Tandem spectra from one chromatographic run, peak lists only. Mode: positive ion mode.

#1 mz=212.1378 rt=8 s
MZ 55.0544 y 5
MZ 84.0782 y 31
MZ 85.0355 y 11
MZ 89.0578 y 23
MZ 89.1162 y 5
MZ 113.0654 y 7
MZ 127.0835 y 4
MZ 128.0394 y 38
MZ 128.0786 y 6
MZ 129.1314 y 9
MZ 130.0805 y 4
MZ 133.0809 y 21
MZ 143.1097 y 4
MZ 151.0875 y 4
MZ 153.0594 y 5
MZ 153.1267 y 7
MZ 168.1476 y 11
MZ 170.0855 y 44
MZ 170.1213 y 51
MZ 177.1061 y 12
MZ 195.0600 y 7
MZ 195.1158 y 100

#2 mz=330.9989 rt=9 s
MZ 59.0635 y 5
MZ 88.1147 y 15
MZ 91.0548 y 42
MZ 92.0583 y 28
MZ 98.9850 y 40
MZ 100.9930 y 4
MZ 149.0233 y 75
MZ 150.0272 y 49
MZ 174.9921 y 14
MZ 176.9894 y 13
MZ 205.0864 y 25
MZ 206.0887 y 21
MZ 211.0368 y 6
MZ 211.0648 y 7
MZ 226.9276 y 7
MZ 240.0781 y 6
MZ 252.9942 y 28
MZ 254.9965 y 19
MZ 270.9161 y 12
MZ 270.9636 y 6
MZ 312.9081 y 5
MZ 314.1451 y 100

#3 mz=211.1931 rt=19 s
MZ 88.1090 y 100
MZ 127.0574 y 5

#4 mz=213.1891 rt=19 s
MZ 85.0412 y 13
MZ 88.1135 y 100
MZ 112.0441 y 5
MZ 126.0894 y 8
MZ 127.0877 y 20
MZ 154.0802 y 4
MZ 171.0791 y 11
MZ 171.1105 y 12
MZ 196.0809 y 5
MZ 196.1245 y 5
MZ 213.1869 y 21

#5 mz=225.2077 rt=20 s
MZ 60.0834 y 5
MZ 88.1140 y 15
MZ 102.1283 y 100
MZ 142.0954 y 5
MZ 148.0384 y 5
MZ 151.0552 y 9
MZ 162.0508 y 4
MZ 166.0496 y 11
MZ 179.0513 y 5
MZ 183.0727 y 7
MZ 183.1144 y 7
MZ 207.0444 y 9
MZ 225.2069 y 20

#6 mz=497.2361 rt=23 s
MZ 136.9400 y 38
MZ 218.9424 y 28
MZ 234.9168 y 17
MZ 300.9469 y 10
MZ 316.9200 y 42
MZ 332.8961 y 7
MZ 398.9216 y 12
MZ 414.9019 y 2
MZ 497.2348 y 100

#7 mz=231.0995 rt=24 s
MZ 115.0489 y 5
MZ 141.0637 y 7
MZ 142.0729 y 4
MZ 152.0545 y 6
MZ 153.0632 y 15
MZ 154.0706 y 10
MZ 155.0787 y 5
MZ 169.0584 y 7
MZ 170.0650 y 28
MZ 185.0886 y 100

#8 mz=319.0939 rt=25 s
MZ 136.9402 y 21
MZ 138.9383 y 37
MZ 218.9435 y 9
MZ 220.9419 y 19
MZ 236.9149 y 10
MZ 274.9091 y 2
MZ 319.0950 y 100

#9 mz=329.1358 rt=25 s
MZ 98.9850 y 2
MZ 121.0043 y 1
MZ 231.0992 y 22
MZ 247.0088 y 1
MZ 247.0716 y 1
MZ 252.9964 y 1
MZ 268.9568 y 1
MZ 269.0467 y 1
MZ 285.0122 y 1
MZ 329.1372 y 100

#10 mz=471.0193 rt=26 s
MZ 215.1222 y 4
MZ 291.0409 y 10
MZ 307.0141 y 100
MZ 389.0189 y 9
MZ 471.0174 y 43

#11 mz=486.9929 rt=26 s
MZ 231.0965 y 5
MZ 307.0144 y 100
MZ 389.0171 y 14
MZ 404.9899 y 5
MZ 486.9952 y 42

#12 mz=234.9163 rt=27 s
MZ 136.9405 y 100
MZ 234.9179 y 27

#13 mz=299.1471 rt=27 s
MZ 69.0359 y 25
MZ 83.0492 y 13
MZ 85.0283 y 11
MZ 107.0868 y 33
MZ 108.0886 y 9
MZ 119.0875 y 8
MZ 120.0907 y 9
MZ 129.0532 y 28
MZ 130.9400 y 18
MZ 135.0802 y 100
MZ 136.0838 y 30
MZ 147.0643 y 42
MZ 165.0756 y 44
MZ 187.0008 y 30
MZ 211.1215 y 11
MZ 212.1301 y 9
MZ 225.0999 y 15
MZ 239.1143 y 11
MZ 240.1231 y 15
MZ 271.1436 y 19
MZ 281.1316 y 10
MZ 282.1462 y 51

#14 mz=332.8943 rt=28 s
MZ 136.9401 y 100
MZ 167.0164 y 4
MZ 234.9164 y 83
MZ 235.0605 y 6
MZ 235.0841 y 5
MZ 251.1594 y 7
MZ 289.0584 y 7
MZ 301.1229 y 5
MZ 332.8976 y 31

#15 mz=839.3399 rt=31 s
MZ 425.1364 y 39
MZ 453.1666 y 100
MZ 839.3398 y 13

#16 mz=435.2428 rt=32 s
MZ 119.0855 y 27
MZ 120.0881 y 26
MZ 121.0926 y 7
MZ 135.0798 y 9
MZ 136.0830 y 9
MZ 229.0011 y 8
MZ 283.1418 y 5
MZ 284.1464 y 5
MZ 418.2206 y 100
MZ 435.2476 y 27

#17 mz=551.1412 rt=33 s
MZ 453.1673 y 100
MZ 551.1404 y 16

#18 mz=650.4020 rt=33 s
MZ 119.0858 y 5
MZ 219.1732 y 59
MZ 415.2103 y 26
MZ 432.2380 y 11
MZ 437.1947 y 4
MZ 453.1665 y 5
MZ 454.1721 y 4
MZ 650.4050 y 100

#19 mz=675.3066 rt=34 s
MZ 416.2125 y 5
MZ 437.1929 y 100
MZ 453.1647 y 17

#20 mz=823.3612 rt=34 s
MZ 409.1595 y 23
MZ 437.1916 y 100
MZ 823.3624 y 32

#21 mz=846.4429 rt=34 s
MZ 119.0852 y 15
MZ 135.0803 y 7
MZ 281.1381 y 16
MZ 295.1175 y 6
MZ 397.2008 y 6
MZ 415.2099 y 100
MZ 432.2362 y 56
MZ 846.4384 y 18

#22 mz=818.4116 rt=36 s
MZ 119.0857 y 10
MZ 281.1392 y 5
MZ 387.1815 y 23
MZ 404.2066 y 14
MZ 415.2126 y 100
MZ 432.2388 y 52
MZ 818.4125 y 30

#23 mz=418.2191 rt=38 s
MZ 119.0853 y 42
MZ 120.0888 y 33
MZ 121.0923 y 8
MZ 133.0651 y 3
MZ 135.0821 y 3
MZ 136.0813 y 2
MZ 249.1058 y 2
MZ 284.1483 y 2
MZ 298.1224 y 2
MZ 383.2412 y 3
MZ 400.2093 y 2
MZ 401.2601 y 2
MZ 418.2202 y 100

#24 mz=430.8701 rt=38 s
MZ 119.0845 y 12
MZ 133.0651 y 100
MZ 135.0815 y 4
MZ 151.0740 y 6
MZ 279.1238 y 21
MZ 280.1277 y 6
MZ 297.1318 y 85
MZ 367.3057 y 5
MZ 395.2995 y 12
MZ 396.1925 y 5
MZ 413.1905 y 6
MZ 413.3027 y 14
MZ 414.1972 y 14
MZ 415.2120 y 17

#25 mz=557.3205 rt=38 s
MZ 143.1178 y 100
MZ 143.1536 y 40
MZ 437.1912 y 6
MZ 497.2006 y 21
MZ 557.3223 y 35

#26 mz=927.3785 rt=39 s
MZ 453.1621 y 12
MZ 513.1786 y 100
MZ 867.3618 y 17
MZ 927.3813 y 52

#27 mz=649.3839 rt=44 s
MZ 235.1796 y 100
MZ 437.1936 y 5
MZ 453.1695 y 12
MZ 649.3879 y 21

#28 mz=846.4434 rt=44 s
MZ 119.0856 y 12
MZ 135.0805 y 5
MZ 281.1387 y 12
MZ 415.2104 y 100
MZ 432.2371 y 34
MZ 846.4406 y 13

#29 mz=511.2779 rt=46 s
MZ 97.0776 y 13
MZ 143.1537 y 5
MZ 331.1301 y 9
MZ 332.1335 y 15
MZ 378.0902 y 5
MZ 388.1976 y 13
MZ 395.1029 y 10
MZ 396.1056 y 17
MZ 434.1615 y 13
MZ 437.1924 y 5
MZ 451.1636 y 20
MZ 452.1685 y 77
MZ 453.1696 y 15
MZ 494.2154 y 100

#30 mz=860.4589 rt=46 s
MZ 119.0855 y 7
MZ 133.1019 y 4
MZ 415.2101 y 20
MZ 429.2273 y 100
MZ 432.2384 y 7
MZ 446.2537 y 57
MZ 860.4575 y 27

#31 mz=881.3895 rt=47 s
MZ 453.1670 y 18
MZ 467.1826 y 100
MZ 881.3842 y 18

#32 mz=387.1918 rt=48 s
MZ 83.0512 y 4
MZ 175.0157 y 22
MZ 258.0633 y 4
MZ 275.0692 y 6
MZ 313.1205 y 17
MZ 314.1252 y 47
MZ 331.1296 y 61
MZ 370.1855 y 85
MZ 387.1952 y 100

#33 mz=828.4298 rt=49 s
MZ 119.0859 y 13
MZ 263.1286 y 16
MZ 397.2018 y 83
MZ 414.2297 y 100
MZ 415.2126 y 27
MZ 432.2383 y 9
MZ 460.2705 y 16
MZ 828.4352 y 30

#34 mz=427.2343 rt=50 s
MZ 59.0628 y 27
MZ 100.1150 y 4
MZ 101.1092 y 2
MZ 119.0839 y 3
MZ 133.0845 y 3
MZ 159.0806 y 1
MZ 263.0895 y 3
MZ 283.1771 y 2
MZ 284.1801 y 2
MZ 306.0053 y 2
MZ 327.2160 y 1
MZ 363.3236 y 3
MZ 373.2921 y 1
MZ 409.3221 y 2
MZ 409.3424 y 2
MZ 410.3105 y 5
MZ 410.3264 y 15
MZ 427.2366 y 100

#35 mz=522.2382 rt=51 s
MZ 260.9901 y 5
MZ 337.0235 y 10
MZ 393.0863 y 40
MZ 449.1499 y 100
MZ 505.2148 y 12
MZ 522.2413 y 19

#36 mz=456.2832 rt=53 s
MZ 59.0629 y 38
MZ 60.0668 y 4
MZ 60.0829 y 9
MZ 88.1134 y 100
MZ 119.0868 y 25
MZ 156.1391 y 13
MZ 163.1475 y 4
MZ 261.1106 y 4
MZ 263.1271 y 12
MZ 279.2451 y 5
MZ 337.2113 y 4
MZ 375.3266 y 13
MZ 385.3052 y 13
MZ 397.2035 y 11
MZ 403.3178 y 31
MZ 421.3304 y 33
MZ 439.2431 y 24
MZ 439.3448 y 37

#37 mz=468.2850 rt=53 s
MZ 100.1132 y 22
MZ 133.0850 y 4
MZ 184.0731 y 58
MZ 239.1449 y 14
MZ 283.1756 y 15
MZ 285.2370 y 6
MZ 331.1308 y 16
MZ 377.0977 y 11
MZ 387.1850 y 4
MZ 395.1001 y 35
MZ 414.3379 y 4
MZ 415.3242 y 12
MZ 433.3332 y 14
MZ 450.2961 y 8
MZ 451.1634 y 100
MZ 451.3631 y 21

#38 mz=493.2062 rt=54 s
MZ 88.1128 y 5
MZ 89.1170 y 4
MZ 97.0775 y 12
MZ 185.0763 y 5
MZ 275.0703 y 6
MZ 321.0281 y 16
MZ 331.1322 y 42
MZ 364.1755 y 10
MZ 377.0923 y 12
MZ 387.1888 y 22
MZ 395.1008 y 54
MZ 420.2359 y 10
MZ 433.1549 y 40
MZ 437.1538 y 10
MZ 449.1606 y 5
MZ 451.1630 y 100
MZ 475.3691 y 8
MZ 476.3005 y 11

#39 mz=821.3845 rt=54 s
MZ 407.1837 y 95
MZ 437.1941 y 100
MZ 453.1674 y 13
MZ 821.3879 y 55

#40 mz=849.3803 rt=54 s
MZ 416.2135 y 5
MZ 435.1587 y 100
MZ 437.1955 y 45
MZ 453.1673 y 27
MZ 849.3804 y 41

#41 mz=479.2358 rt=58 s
MZ 419.1843 y 25
MZ 434.1830 y 3
MZ 435.2625 y 1
MZ 462.2245 y 3
MZ 479.2415 y 100

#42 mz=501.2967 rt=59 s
MZ 59.0629 y 6
MZ 88.1137 y 1
MZ 100.1151 y 1
MZ 102.1306 y 2
MZ 119.0836 y 5
MZ 129.0531 y 1
MZ 297.1295 y 2
MZ 360.2688 y 2
MZ 375.9792 y 2
MZ 381.0922 y 3
MZ 415.2119 y 8
MZ 419.1840 y 3
MZ 419.2059 y 2
MZ 441.1134 y 4
MZ 445.1543 y 2
MZ 448.3490 y 4
MZ 456.2804 y 1
MZ 456.2916 y 4
MZ 466.3592 y 2
MZ 483.2675 y 2
MZ 484.2786 y 2
MZ 501.2943 y 100

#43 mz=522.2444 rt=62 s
MZ 105.0696 y 14
MZ 119.0499 y 5
MZ 265.1081 y 11
MZ 337.0240 y 8
MZ 385.1638 y 7
MZ 393.0883 y 22
MZ 449.1478 y 53
MZ 505.2250 y 100
MZ 522.2480 y 73

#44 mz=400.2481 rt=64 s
MZ 88.0770 y 9
MZ 88.1130 y 100
MZ 133.0643 y 25
MZ 187.1103 y 8
MZ 233.1164 y 27
MZ 337.1814 y 7
MZ 383.1823 y 11
MZ 400.2465 y 57

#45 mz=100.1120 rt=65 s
MZ 53.0434 y 5
MZ 55.0575 y 99
MZ 83.0874 y 80
MZ 100.1141 y 100

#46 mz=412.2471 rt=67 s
MZ 83.0868 y 7
MZ 88.1143 y 6
MZ 100.1136 y 94
MZ 133.0653 y 7
MZ 245.1133 y 6
MZ 341.2820 y 4
MZ 359.2774 y 4
MZ 359.3024 y 5
MZ 377.3038 y 9
MZ 412.2500 y 100

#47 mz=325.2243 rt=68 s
MZ 59.0627 y 79
MZ 88.1129 y 7
MZ 149.0247 y 4
MZ 208.1675 y 9
MZ 265.1541 y 4
MZ 267.1701 y 5
MZ 280.1671 y 6
MZ 325.2264 y 100

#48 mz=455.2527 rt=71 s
MZ 59.0631 y 49
MZ 119.0858 y 7
MZ 133.0680 y 2
MZ 395.1538 y 2
MZ 419.3437 y 2
MZ 455.2533 y 100

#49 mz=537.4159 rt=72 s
MZ 59.0629 y 6
MZ 123.0933 y 9
MZ 340.2636 y 4
MZ 389.3406 y 7
MZ 394.0872 y 10
MZ 399.3083 y 14
MZ 450.1611 y 36
MZ 466.3727 y 7
MZ 477.2806 y 5
MZ 479.2066 y 5
MZ 479.2746 y 5
MZ 483.3938 y 5
MZ 484.3833 y 7
MZ 501.3863 y 11
MZ 502.3898 y 17
MZ 502.4092 y 6
MZ 504.1015 y 11
MZ 507.2420 y 5
MZ 519.4031 y 50
MZ 520.2358 y 53
MZ 520.4034 y 10
MZ 537.4097 y 100

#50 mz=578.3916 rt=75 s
MZ 184.0733 y 12
MZ 502.3291 y 5
MZ 520.3401 y 100
MZ 578.3926 y 17

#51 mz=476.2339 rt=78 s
MZ 375.1113 y 5
MZ 419.0879 y 15
MZ 431.1740 y 100
MZ 435.1176 y 52
MZ 459.2698 y 4
MZ 476.2337 y 36

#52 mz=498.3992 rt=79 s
MZ 89.0614 y 3
MZ 100.1114 y 1
MZ 133.0853 y 7
MZ 177.1113 y 3
MZ 184.0717 y 8
MZ 185.0756 y 4
MZ 186.0783 y 2
MZ 221.1392 y 1
MZ 283.1699 y 1
MZ 287.2451 y 1
MZ 327.2012 y 23
MZ 372.9711 y 2
MZ 399.2461 y 2
MZ 480.3387 y 1
MZ 481.3675 y 15
MZ 498.3993 y 100

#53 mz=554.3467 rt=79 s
MZ 100.1120 y 4
MZ 184.0726 y 37
MZ 354.2734 y 5
MZ 413.2664 y 52
MZ 455.2431 y 5
MZ 478.3294 y 5
MZ 483.2485 y 11
MZ 483.3914 y 4
MZ 496.3376 y 100
MZ 501.3940 y 11
MZ 507.2526 y 9
MZ 519.3955 y 18
MZ 537.4138 y 15
MZ 542.3231 y 28
MZ 554.3445 y 55

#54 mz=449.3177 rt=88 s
MZ 129.0179 y 10
MZ 139.0017 y 9
MZ 157.0129 y 12
MZ 185.0792 y 16
MZ 186.0832 y 13
MZ 213.0744 y 5
MZ 214.0777 y 4
MZ 217.0347 y 9
MZ 218.0349 y 5
MZ 259.1531 y 8
MZ 260.1575 y 12
MZ 270.1385 y 4
MZ 273.0969 y 11
MZ 274.0977 y 12
MZ 329.1591 y 17
MZ 330.1629 y 47
MZ 361.2205 y 5
MZ 362.2252 y 20
MZ 403.2366 y 12
MZ 404.2348 y 100
MZ 432.1787 y 6

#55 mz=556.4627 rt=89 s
MZ 89.0605 y 11
MZ 133.0854 y 24
MZ 177.1113 y 14
MZ 327.2013 y 5
MZ 371.2269 y 100
MZ 498.3433 y 13
MZ 503.4086 y 6
MZ 521.4183 y 23
MZ 539.4169 y 25

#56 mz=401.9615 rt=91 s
MZ 85.0287 y 70
MZ 85.0335 y 70
MZ 88.1157 y 48
MZ 385.1935 y 67
MZ 385.2697 y 100

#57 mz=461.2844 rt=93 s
MZ 59.0630 y 43
MZ 119.0873 y 5
MZ 120.0896 y 2
MZ 135.0788 y 2
MZ 223.0469 y 4
MZ 377.1010 y 3
MZ 405.1218 y 5
MZ 405.1406 y 2
MZ 416.2204 y 16
MZ 433.1428 y 3
MZ 433.1587 y 4
MZ 443.3513 y 3
MZ 461.2870 y 100

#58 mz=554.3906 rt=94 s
MZ 184.0731 y 13
MZ 478.3285 y 8
MZ 496.3387 y 100
MZ 554.3931 y 14

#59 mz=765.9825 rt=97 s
MZ 459.2476 y 22
MZ 518.3209 y 100
MZ 765.9840 y 27

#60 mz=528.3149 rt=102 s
MZ 104.1070 y 4
MZ 161.0174 y 2
MZ 328.2073 y 2
MZ 339.2932 y 3
MZ 345.2929 y 2
MZ 356.2949 y 2
MZ 387.2892 y 17
MZ 425.2657 y 4
MZ 469.2899 y 38
MZ 510.2982 y 8
MZ 511.3104 y 2
MZ 511.4088 y 9
MZ 528.3138 y 100

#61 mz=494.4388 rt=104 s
MZ 88.1124 y 49
MZ 183.0426 y 4
MZ 184.0699 y 3
MZ 229.0040 y 9
MZ 229.0157 y 2
MZ 431.3558 y 2
MZ 435.1719 y 19
MZ 435.2724 y 12
MZ 477.2172 y 19
MZ 477.2861 y 8
MZ 477.3866 y 4
MZ 494.4406 y 100

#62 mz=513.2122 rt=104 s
MZ 250.9843 y 13
MZ 328.2061 y 4
MZ 457.1506 y 100
MZ 496.3910 y 10
MZ 513.2114 y 57

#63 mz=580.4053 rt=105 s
MZ 184.0730 y 10
MZ 504.3441 y 6
MZ 522.3559 y 100
MZ 580.4075 y 18

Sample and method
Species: Homo sapiens
Study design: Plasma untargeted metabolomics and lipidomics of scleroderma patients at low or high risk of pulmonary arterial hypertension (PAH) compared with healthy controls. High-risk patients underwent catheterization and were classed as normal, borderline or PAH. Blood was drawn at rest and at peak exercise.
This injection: material: plasma; clinical group: scleroderma, high risk, borderline pulmonary pressures; method: reversed-phase LC-MS, positive mode, QTOF; treatment: rest
Title: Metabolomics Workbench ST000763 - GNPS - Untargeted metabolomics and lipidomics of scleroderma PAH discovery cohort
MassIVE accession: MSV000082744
